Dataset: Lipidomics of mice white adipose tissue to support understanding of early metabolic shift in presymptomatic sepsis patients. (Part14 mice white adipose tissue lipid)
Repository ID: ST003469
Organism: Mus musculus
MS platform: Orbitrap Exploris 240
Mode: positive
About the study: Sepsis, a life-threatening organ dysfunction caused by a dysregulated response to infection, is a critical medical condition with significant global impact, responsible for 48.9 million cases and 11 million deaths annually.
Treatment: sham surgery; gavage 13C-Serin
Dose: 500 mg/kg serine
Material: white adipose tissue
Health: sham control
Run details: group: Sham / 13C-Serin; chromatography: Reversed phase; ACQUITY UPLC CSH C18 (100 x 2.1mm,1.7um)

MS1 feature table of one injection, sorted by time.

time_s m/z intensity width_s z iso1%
555 203.086 8.4e5 19 - -
556 489.428 1.8e6 10 - -
556 860.615 1.4e6 9 1 53
556 1468.134 1.1e6 5 1 84
557 610.504 6.2e6 14 1 41
557 730.538 7.8e5 8 - -
558 616.463 9.4e5 12 1 30
559 792.591 4.0e6 10 1 51
559 638.537 2.0e6 11 1 43
559 490.426 1.8e6 9 1 35
559 666.566 1.7e6 18 - -
559 594.243 9.9e5 9 1 53
559 518.457 8.6e5 5 1 21
559 473.399 8.2e5 8 - -
559 546.488 8.1e5 8 1 43
560 631.434 1.2e6 13 1 38
561 633.450 1.6e6 8 1 42
562 628.494 4.9e6 10 1 44
562 615.459 2.0e6 12 - -
562 649.423 1.6e6 8 1 39
562 656.524 7.8e5 9 1 35
563 840.575 2.6e6 12 - -
563 659.465 1.1e6 7 1 44
564 1195.823 1.1e6 8 - -
564 593.455 9.8e5 5 1 38
565 654.510 2.9e6 8 1 52
565 609.428 1.1e6 6 - -
566 664.552 1.6e6 6 1 53
566 361.274 1.4e6 7 1 33
566 588.499 5.0e6 7 1 40
566 571.471 1.1e6 5 1 42
567 580.495 1.2e6 10 - -
568 768.589 2.8e6 14 1 60
568 850.555 1.0e6 5 - -
568 845.540 1.0e6 4 - -
568 800.547 1.7e6 5 - -
568 1494.152 8.4e5 4 - -
569 1162.860 2.1e6 6 2 95
569 1185.855 1.9e6 3 2 78
569 783.066 1.8e6 6 - -
569 1223.828 1.2e6 3 2 169
570 706.572 4.9e6 8 1 43
570 1152.868 3.3e6 14 - -
570 817.069 1.8e6 4 - -
570 1167.835 1.6e6 3 - -
570 727.546 1.4e6 3 - -
570 919.559 1.2e6 5 - -
570 779.560 5.9e6 14 2 108
570 1460.103 4.2e6 8 1 99
570 1193.845 1.7e6 5 - -
572 1160.349 4.8e6 12 - -
572 742.540 3.9e6 10 - -
572 399.770 3.8e6 7 2 44
572 227.448 1.5e6 13 - -
572 833.672 2.2e6 16 - -
573 726.540 3.1e6 8 - -
573 227.452 1.8e6 13 - -
574 203.086 5.8e6 12 - -
574 780.562 4.1e6 12 - -
575 1151.366 5.4e6 13 - -
575 744.591 1.8e6 12 - -
575 845.538 1.3e6 9 - -
576 771.577 4.9e6 15 2 104
576 928.251 2.2e6 9 - -
577 203.081 3.6e6 10 - -
577 817.070 1.9e6 6 - -
577 1160.854 2.9e6 12 - -
577 743.543 2.1e6 9 - -
577 427.284 2.1e6 9 - -
578 449.435 6.4e6 10 1 40
578 926.261 2.1e6 29 - -
578 781.062 1.8e6 6 - -
579 1162.860 2.6e6 7 - -
579 1201.326 1.9e6 5 - -
579 768.587 1.6e6 4 - -
579 1224.826 1.3e6 7 - -
579 1159.349 6.0e6 12 2 100
579 428.288 9.2e5 6 - -
580 738.543 4.0e6 8 - -
580 752.560 2.2e6 8 - -
580 1161.352 1.7e6 5 1 115
580 813.549 1.3e6 4 - -
580 484.472 9.7e5 7 - -
581 799.546 4.6e6 10 1 38
581 1193.843 1.0e6 5 - -
581 554.478 8.9e5 9 - -
581 1185.855 1.7e6 5 2 117
581 1202.328 1.1e6 4 - -
581 929.247 8.7e5 4 - -
581 631.511 7.8e5 6 - -
582 844.535 2.3e6 11 - -
582 745.594 1.2e6 5 - -
582 1001.271 1.2e6 5 - -
583 758.571 6.7e6 3 1 40
583 732.552 4.2e6 3 - -
583 556.530 4.2e6 9 1 43
583 724.530 2.1e6 3 1 53
583 785.584 2.0e6 7 - -
583 750.540 1.6e6 13 - -
583 746.571 1.4e6 3 - -
583 610.503 1.2e6 11 1 50
583 656.527 1.1e6 4 - -
583 730.574 9.9e5 9 - -
583 987.545 8.1e5 3 - -
583 489.428 7.7e5 6 - -
584 649.421 1.6e6 7 1 48
584 633.447 1.5e6 6 - -
584 588.499 7.6e5 7 - -
585 1320.080 9.2e5 7 1 97
587 768.553 4.9e6 10 1 60
587 798.598 1.3e6 18 1 57
587 578.511 7.5e5 5 - -
588 576.474 1.8e6 8 1 38
588 611.608 2.3e6 9 1 51
588 727.547 2.2e6 11 1 22
588 794.606 2.0e6 14 1 50
588 1105.168 1.9e6 9 1 92
588 1104.170 1.5e6 10 - -
589 770.559 9.1e5 12 - -
590 925.272 2.1e6 16 - -
590 927.272 1.1e6 12 - -
590 733.594 8.3e5 11 - -
590 726.542 4.0e6 12 - -
590 787.680 1.0e6 12 - -
591 790.612 2.1e6 11 1 10
591 770.606 1.8e6 11 - -
592 824.556 3.0e6 14 1 54
592 924.270 2.5e6 13 - -
592 732.590 1.7e6 11 - -
592 848.556 2.1e6 10 1 48
592 814.533 1.1e6 10 1 48
593 838.219 2.3e6 9 1 47
593 688.526 2.2e6 9 - -
594 891.284 1.4e6 9 1 85
594 877.158 8.9e5 11 1 82
594 771.610 8.6e5 11 - -
594 870.551 8.3e5 14 - -
594 922.217 4.4e6 9 1 78
594 826.558 8.1e5 13 - -
595 566.479 2.8e6 11 1 34
595 890.281 1.4e6 9 - -
595 689.532 8.6e5 9 - -
596 950.247 1.9e6 9 1 89
596 916.119 8.2e5 9 - -
596 850.250 7.7e5 34 - -
596 936.232 1.5e6 9 1 78
596 917.116 8.0e5 10 - -
597 571.434 1.0e6 10 - -
597 915.118 7.9e5 9 - -
598 738.544 4.0e6 14 1 41
598 616.494 2.9e6 11 1 50
599 1044.203 1.7e6 11 - -
599 637.423 8.8e5 10 1 55
600 621.449 1.0e6 8 1 41
600 547.434 8.7e5 9 1 39
602 582.510 1.4e6 9 1 40
602 700.528 3.0e6 13 1 47
602 580.530 1.1e6 10 1 41
604 636.520 1.1e6 16 - -
607 1002.246 9.7e5 11 1 93
607 611.465 7.9e5 11 1 43
608 606.510 1.8e6 11 1 40
608 690.567 8.8e5 13 1 47
609 467.446 1.9e6 15 1 35
609 540.535 1.1e6 15 1 40
609 484.472 1.0e6 15 1 37
610 512.504 8.2e5 16 1 40
611 552.535 8.4e5 13 1 34
611 489.428 7.5e5 19 - -
612 692.583 1.3e6 14 - -
612 768.554 1.2e6 12 1 53
613 1012.268 2.3e6 11 1 92
613 1040.300 1.3e6 11 1 92
613 1026.283 1.0e6 10 1 96
614 538.519 7.5e5 22 - -
614 749.589 2.4e6 15 1 36
614 796.614 1.7e6 13 - -
614 1005.167 8.6e5 10 1 93
615 1042.298 1.0e6 10 - -
616 515.444 8.8e5 14 1 42
617 795.609 5.0e6 12 - -
617 748.585 4.8e6 14 - -
617 726.543 2.7e6 27 1 51
617 493.462 1.4e6 16 1 42
617 475.451 1.1e6 11 1 28
618 688.528 5.7e6 10 1 41
619 808.583 4.3e6 10 1 50
619 824.556 9.5e5 9 1 54
621 592.494 1.3e6 20 1 43
621 740.519 2.8e6 12 1 48
621 1436.069 1.9e6 8 1 103
621 1100.267 1.7e6 11 1 106
622 608.525 4.8e6 8 1 39
622 613.481 3.7e6 7 1 41
622 629.454 2.2e6 7 1 44
622 658.541 1.3e6 10 1 44
622 1072.234 8.4e5 7 1 81
622 802.491 8.2e5 11 1 50
624 630.509 3.1e6 12 1 46
624 635.466 1.5e6 8 1 40
